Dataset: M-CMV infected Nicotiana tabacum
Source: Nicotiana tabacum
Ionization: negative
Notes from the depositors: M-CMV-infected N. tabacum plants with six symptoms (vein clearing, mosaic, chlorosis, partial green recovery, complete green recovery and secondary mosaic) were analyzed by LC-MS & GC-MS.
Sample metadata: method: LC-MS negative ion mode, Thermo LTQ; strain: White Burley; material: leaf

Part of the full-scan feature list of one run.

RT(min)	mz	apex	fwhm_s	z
4.18	657.4	1.3e3	5	-
4.18	429.2	1.1e3	2	-
4.18	721.0	9.4e2	5	-
4.18	344.6	8.0e2	4	-
4.18	729.9	7.7e2	4	-
4.18	106.3	4.5e3	18	-
4.18	825.4	1.2e3	3	-
4.18	973.4	9.8e2	4	-
4.18	319.4	9.5e2	6	-
4.18	819.4	7.3e2	3	-
4.19	489.3	3.6e3	3	-
4.19	804.6	3.5e3	3	-
4.19	473.4	1.4e3	2	-
4.19	297.4	1.4e3	3	-
4.19	455.0	1.0e3	4	-
4.19	961.4	8.0e2	8	-
4.20	323.1	5.2e3	2	1
4.20	313.2	2.8e3	2	-
4.20	250.3	1.6e3	5	-
4.20	405.3	1.4e3	2	-
4.20	763.6	1.2e3	3	-
4.20	569.1	1.1e3	2	-
4.20	603.3	1.0e3	13	-
4.20	802.8	9.6e2	4	-
4.20	401.4	7.9e2	4	-
4.21	359.0	1.7e3	3	-
4.21	347.3	1.6e3	3	1
4.21	822.5	1.4e3	3	1
4.21	831.4	9.5e2	5	-
4.21	644.4	9.0e2	3	-
4.22	315.2	1.5e3	5	-
4.22	404.4	9.1e2	3	-
4.22	345.2	8.9e2	2	-
4.22	412.3	8.6e2	8	-
4.22	524.8	7.9e2	5	-
4.22	723.4	7.6e2	3	-
4.22	427.3	4.6e3	2	1
4.22	803.4	3.8e3	5	-
4.22	271.2	1.1e3	2	-
4.22	463.3	9.8e2	4	-
4.22	381.2	9.3e2	12	-
4.23	203.1	1.6e3	7	-
4.23	931.6	1.0e3	2	-
4.23	220.2	8.1e2	9	-
4.24	376.3	1.4e3	2	-
4.24	272.7	9.6e2	4	-
4.24	290.2	8.5e2	9	-
4.24	454.6	8.1e2	3	-
4.24	833.6	7.5e2	5	-
4.25	417.1	3.5e3	2	1
4.25	425.2	1.9e3	3	-
4.25	288.9	1.2e3	3	-
4.25	535.3	1.2e3	2	-
4.25	261.1	1.1e3	3	-
4.25	486.8	1.0e3	5	-
4.25	834.0	9.8e2	4	-
4.25	393.1	8.4e2	5	-
4.25	833.0	8.4e2	5	-
4.25	378.8	7.8e2	3	-
4.25	625.5	7.3e2	4	-
4.26	223.1	3.6e3	2	1
4.26	561.1	1.2e3	3	-
4.26	437.2	7.4e2	7	-
4.26	341.2	6.5e3	2	1
4.26	356.4	3.3e3	2	-
4.26	236.2	2.9e3	2	-
4.26	357.1	1.7e3	4	1
4.26	403.2	1.5e3	2	-
4.26	195.1	1.3e3	2	-
4.26	450.3	1.0e3	5	-
4.26	435.2	9.5e2	5	-
4.26	424.4	8.1e2	4	-
4.27	325.3	5.7e3	3	1
4.27	433.1	1.8e3	11	-
4.27	293.0	1.8e3	3	-
4.27	531.3	1.5e3	2	-
4.27	267.0	1.1e3	11	-
4.27	340.5	9.8e2	3	-
4.27	604.3	8.6e2	9	-
4.27	448.5	7.8e2	6	-
4.28	821.3	1.8e3	3	1
4.28	312.4	1.6e3	8	-
4.28	507.2	1.0e3	5	-
4.28	433.5	8.9e2	5	-
4.28	370.7	8.2e2	8	-
4.29	835.4	4.9e3	2	1
4.29	449.2	2.7e3	5	-
4.29	510.3	1.0e3	3	-
4.29	311.4	9.3e2	8	-
4.29	246.3	8.9e2	4	-
4.29	278.9	8.5e2	3	-
4.29	266.2	8.2e2	4	-
4.30	335.1	5.9e3	3	1
4.30	618.5	1.8e3	1	1
4.30	419.0	1.4e3	4	-
4.30	532.9	9.8e2	4	-
4.30	206.2	9.5e2	23	-
4.30	440.9	9.4e2	4	-
4.30	721.2	8.7e2	6	-
4.30	501.1	8.3e2	10	-
4.30	631.1	8.1e2	3	-
4.30	399.2	4.1e3	2	1
4.30	337.3	2.4e3	2	-
4.30	375.3	1.1e3	3	-
4.30	523.2	1.1e3	2	-
4.31	291.2	2.3e3	3	-
4.31	451.3	2.1e3	2	1
4.31	465.2	8.7e2	11	-
4.32	598.9	7.5e2	3	-
4.33	264.9	1.3e3	6	-
4.33	562.5	1.1e3	5	-
4.33	344.4	8.2e2	10	-
4.33	499.4	7.6e2	11	-
4.33	281.1	7.1e3	4	1
4.33	313.2	2.9e3	2	1
4.33	324.4	1.8e3	6	-
4.33	383.1	1.6e3	3	-
4.33	96.0	9.1e2	3	-
4.33	339.2	7.8e2	13	-
4.33	607.2	7.4e2	7	-
4.34	471.0	2.6e3	2	1
4.34	569.1	1.8e3	3	1
4.34	373.3	1.8e3	5	1
4.34	662.4	1.4e3	4	1
4.34	397.0	9.6e2	7	-
4.34	525.1	7.7e2	5	-
4.35	257.1	2.4e3	2	-
4.35	338.2	1.1e3	3	-
4.35	379.1	9.8e2	4	-
4.35	374.9	8.8e2	7	-
4.35	561.3	8.7e2	4	-
4.35	259.2	7.9e2	4	-
4.35	657.1	7.5e2	4	-
4.36	273.1	4.4e3	2	-
4.36	236.2	2.2e3	3	-
4.36	577.4	1.3e3	2	1
4.36	470.4	1.0e3	7	-
4.36	398.6	9.3e2	3	-
4.36	462.4	8.3e2	12	-
4.36	822.5	8.0e2	2	-
4.37	445.3	2.1e3	2	-
4.37	715.4	1.1e3	2	-
4.37	393.0	8.6e2	5	-
4.38	371.3	2.4e3	2	-
4.38	323.3	1.4e3	3	-
4.38	432.6	9.2e2	16	-
4.38	836.4	8.5e2	5	1
4.38	864.6	3.2e3	2	-
4.38	361.2	9.0e2	6	-
4.38	835.4	8.4e2	6	-
4.38	508.9	8.0e2	3	-
4.38	408.6	7.7e2	2	-
4.38	579.4	7.7e2	6	-
4.39	518.6	1.2e3	7	-
4.39	495.3	9.6e2	6	-
4.39	719.0	8.8e2	4	-
4.40	658.4	5.1e3	3	-
4.40	661.1	2.8e3	2	-
4.40	703.4	2.3e3	2	1
4.40	414.1	2.3e3	2	-
4.40	318.7	1.7e3	12	-
4.40	391.2	1.2e3	4	-
4.40	808.8	9.9e2	2	-
4.40	557.2	9.1e2	5	-
4.40	920.6	7.7e2	5	-
4.40	236.5	7.4e2	4	-
4.41	365.0	5.7e3	2	1
4.41	681.4	5.2e3	2	1
4.41	367.1	3.9e3	3	-
4.41	434.9	2.5e3	5	1
4.41	409.3	2.0e3	2	-
4.41	725.5	2.0e3	2	1
4.41	457.2	1.7e3	2	1
4.41	392.1	1.6e3	5	1
4.41	192.1	1.1e3	3	-
4.41	444.4	9.4e2	7	-
4.41	724.6	8.8e2	4	-
4.42	349.3	4.4e3	5	-
4.42	671.6	1.6e3	2	-
4.42	603.0	8.8e2	6	-
4.42	679.0	8.6e2	3	-
4.42	565.2	8.2e2	3	-
4.42	669.5	8.1e2	10	-
4.42	754.2	7.5e2	5	-
4.42	825.4	4.0e3	2	1
4.42	401.6	3.2e3	5	-
4.42	847.4	1.5e3	2	-
4.42	410.7	1.4e3	4	-
4.42	667.6	9.0e2	7	-
4.42	930.5	8.8e2	6	-
4.42	650.3	7.9e2	3	-
4.43	281.1	5.3e3	2	1
4.43	401.3	2.2e3	3	-
4.43	869.3	1.4e3	1	-
4.43	863.3	1.1e3	3	-
4.43	469.2	1.0e3	2	-
4.43	425.3	1.0e3	7	-
4.43	723.4	1.0e3	8	-
4.44	715.1	3.5e3	2	1
4.44	531.4	2.9e3	3	1
4.44	96.1	1.4e3	4	-
4.44	887.2	1.2e3	4	-
4.44	237.0	1.0e3	18	-
4.44	343.0	7.5e2	6	-
4.45	335.3	3.3e3	3	1
4.45	466.5	1.2e3	4	-
4.45	717.2	1.1e3	2	-
4.45	792.8	1.1e3	4	-
4.45	571.1	7.6e2	3	-
4.45	515.2	7.6e2	12	-
4.46	569.0	5.4e3	2	-
4.46	317.3	4.5e3	2	-
4.46	334.9	3.0e3	4	-
4.46	465.3	2.1e3	2	-
4.46	525.0	1.3e3	3	-
4.46	591.3	9.0e2	17	-
4.46	315.1	7.9e2	12	-
4.46	289.1	7.6e2	9	-
4.46	362.3	2.2e3	3	-
4.46	301.1	1.6e3	3	-
4.46	475.3	1.4e3	3	-
4.46	562.3	8.0e2	20	-
4.46	476.5	7.8e2	16	-
4.46	470.9	7.5e2	4	-
4.46	378.4	7.5e2	6	-
4.47	395.3	2.7e3	3	-
4.47	413.2	1.3e3	2	-
4.47	228.2	1.1e3	5	-
4.47	345.6	7.8e2	3	-
4.47	642.6	7.6e2	5	-
4.47	602.1	7.3e2	10	-
4.48	395.1	3.4e3	4	-
4.48	337.2	2.3e3	2	1
4.48	447.3	1.5e3	2	-
4.48	449.3	8.0e2	12	-
4.49	305.2	2.2e3	4	1
4.49	287.4	1.7e3	2	-
4.49	721.2	8.5e2	5	-
4.50	307.2	3.4e3	3	-
4.50	275.1	1.1e3	3	-
4.50	286.6	8.4e2	4	-
4.50	708.6	7.9e2	4	1
4.50	281.2	4.4e3	2	-
4.50	601.4	7.5e2	5	-
4.51	478.4	1.2e3	8	-
4.51	364.4	1.2e3	3	-
4.51	421.2	1.0e3	4	-
4.51	479.2	9.9e2	9	-
4.51	500.2	8.2e2	3	-
4.52	456.5	5.9e3	3	1
4.52	465.3	1.8e3	2	-
4.52	409.3	1.7e3	3	-
4.52	547.0	1.3e3	1	-
4.52	368.5	1.2e3	10	-
4.52	310.3	1.0e3	4	-
4.52	585.2	9.0e2	4	-
4.52	645.5	8.0e2	7	-
4.53	621.3	2.1e3	2	1
4.53	272.5	1.1e3	6	-
4.53	292.2	1.1e3	3	-
4.53	280.5	1.0e3	12	-
4.53	745.2	8.1e2	7	-
4.53	491.2	7.3e2	8	-
4.54	319.4	3.0e3	3	-
4.54	285.2	1.5e3	4	-
4.54	372.8	1.4e3	18	1
4.54	415.2	1.1e3	10	-
4.54	852.4	8.7e2	3	-
4.54	224.1	8.2e2	8	-
4.54	617.4	7.5e2	6	-
4.55	321.4	4.4e3	2	-
4.55	473.0	1.8e3	2	1
4.55	320.2	1.8e3	3	-
4.55	403.2	1.3e3	4	-
4.55	405.1	1.2e3	3	-
4.55	772.0	1.1e3	3	-
4.55	371.1	8.5e2	3	-
4.55	644.5	7.7e2	4	-
4.55	263.1	5.0e3	2	1
4.55	804.7	4.0e3	3	-
4.55	250.4	3.3e3	4	-
4.55	307.2	3.3e3	2	-
4.55	324.6	2.6e3	3	-
4.55	328.6	2.5e3	8	-
4.55	308.5	1.2e3	14	-
4.55	372.5	1.2e3	8	-
4.55	724.3	9.0e2	10	-
4.55	391.2	8.6e2	8	-
4.55	616.8	7.5e2	8	-
4.56	323.2	2.6e3	2	-
4.56	519.3	1.4e3	5	-
4.56	661.5	1.0e3	3	-
4.56	413.1	9.1e2	11	-
4.56	744.6	8.8e2	2	-
4.56	677.4	8.4e2	4	-
4.56	807.6	8.4e2	4	-
4.56	531.3	8.3e2	4	-
4.56	447.3	7.4e2	3	-
4.57	433.2	3.8e3	3	-
4.57	410.9	1.7e3	2	-
4.57	561.3	1.3e3	5	-
4.57	569.7	1.1e3	2	-
4.57	389.1	9.4e2	5	-
4.57	218.1	7.6e2	18	-
4.58	568.4	1.8e3	4	-
4.58	715.1	1.3e3	3	1
4.58	244.9	1.2e3	13	-
4.58	410.2	7.6e2	7	-
4.58	535.0	7.4e2	7	-
4.59	111.2	3.9e3	20	-
4.59	373.2	1.5e3	3	-
4.59	453.3	1.2e3	3	-
4.59	454.1	8.1e2	3	-
4.59	541.4	8.0e2	3	-
4.59	455.1	7.4e2	8	-
4.59	273.1	3.0e3	2	1
4.59	348.3	1.1e3	13	-
4.59	385.2	9.9e2	6	-
4.59	502.4	8.5e2	3	-
4.59	386.2	7.7e2	5	-
4.59	358.8	7.7e2	9	-
4.60	307.3	3.4e3	2	-
4.60	370.7	1.3e3	27	-
4.60	620.3	9.6e2	8	-
4.60	383.1	8.4e2	11	-
4.60	462.4	7.4e2	3	-
4.61	315.2	2.0e3	3	-
4.61	265.0	1.4e3	11	-
4.61	666.9	9.1e2	6	-
4.61	540.6	8.8e2	4	-
4.61	344.6	8.7e2	5	-
4.61	386.8	7.6e2	8	-
4.61	84.1	7.5e2	23	-
4.62	539.5	1.4e3	3	-
4.62	396.3	7.9e2	5	-
4.63	264.6	1.4e3	3	-
4.63	667.4	1.0e3	5	-
4.63	559.2	8.0e2	7	-
4.63	538.1	7.7e2	4	-
4.63	806.6	7.4e2	3	-
4.63	582.9	5.2e3	2	-
4.63	601.3	1.6e3	3	1
4.63	605.2	8.1e2	12	-
4.63	698.2	7.5e2	6	-
4.63	792.4	7.4e2	7	-
4.64	289.0	2.8e3	2	1
4.64	578.7	1.8e3	4	-
4.64	642.3	1.4e3	3	-
4.64	644.3	9.7e2	2	-
4.64	623.4	9.1e2	3	-
4.65	645.3	1.1e3	2	-
4.65	421.3	7.7e2	5	-
4.66	228.8	5.2e3	42	-
4.66	356.8	2.4e3	16	-
4.66	211.1	2.3e3	2	-
4.66	323.2	1.8e3	4	-
4.66	537.1	1.8e3	3	-
4.66	546.4	1.1e3	4	-
4.66	671.5	9.9e2	8	-
4.66	572.5	8.7e2	4	-
4.66	646.5	8.0e2	8	-
4.67	247.0	1.5e3	5	-
4.67	718.5	1.2e3	3	-
4.67	272.5	1.2e3	3	-
4.67	569.2	1.1e3	5	-
4.67	378.9	8.3e2	4	-
4.67	475.1	8.2e2	2	-
4.67	547.5	7.7e2	4	-
4.67	144.2	6.5e3	5	-
4.67	174.1	5.7e3	2	-
4.67	345.2	1.7e3	3	-
4.67	212.2	1.4e3	10	-
4.67	641.3	9.2e2	5	-
4.67	346.3	9.1e2	3	-
4.67	548.5	9.0e2	4	-
4.67	638.5	8.6e2	5	-
4.68	747.5	1.3e3	3	1
4.68	577.3	9.5e2	19	-
4.68	693.7	8.6e2	3	1
4.68	485.0	7.7e2	6	-
4.68	473.1	7.6e2	2	-
4.68	501.5	7.4e2	3	-
4.69	367.2	2.9e3	2	-
4.69	307.2	2.6e3	2	-
4.69	556.5	2.0e3	2	1
4.69	563.4	1.5e3	4	1
4.69	683.5	1.3e3	4	-
4.69	369.1	1.2e3	2	-
4.69	439.4	1.0e3	3	-
4.69	282.6	9.4e2	11	-
4.69	631.0	8.0e2	5	-
4.69	687.1	7.6e2	3	-
4.69	742.3	7.5e2	3	-
4.70	335.2	3.3e3	2	-
4.70	238.4	1.5e3	4	-
4.70	368.3	1.2e3	6	-
4.70	419.0	1.1e3	6	-
4.70	807.9	9.2e2	5	-
4.70	633.2	8.6e2	4	-
4.71	209.1	3.7e3	3	-
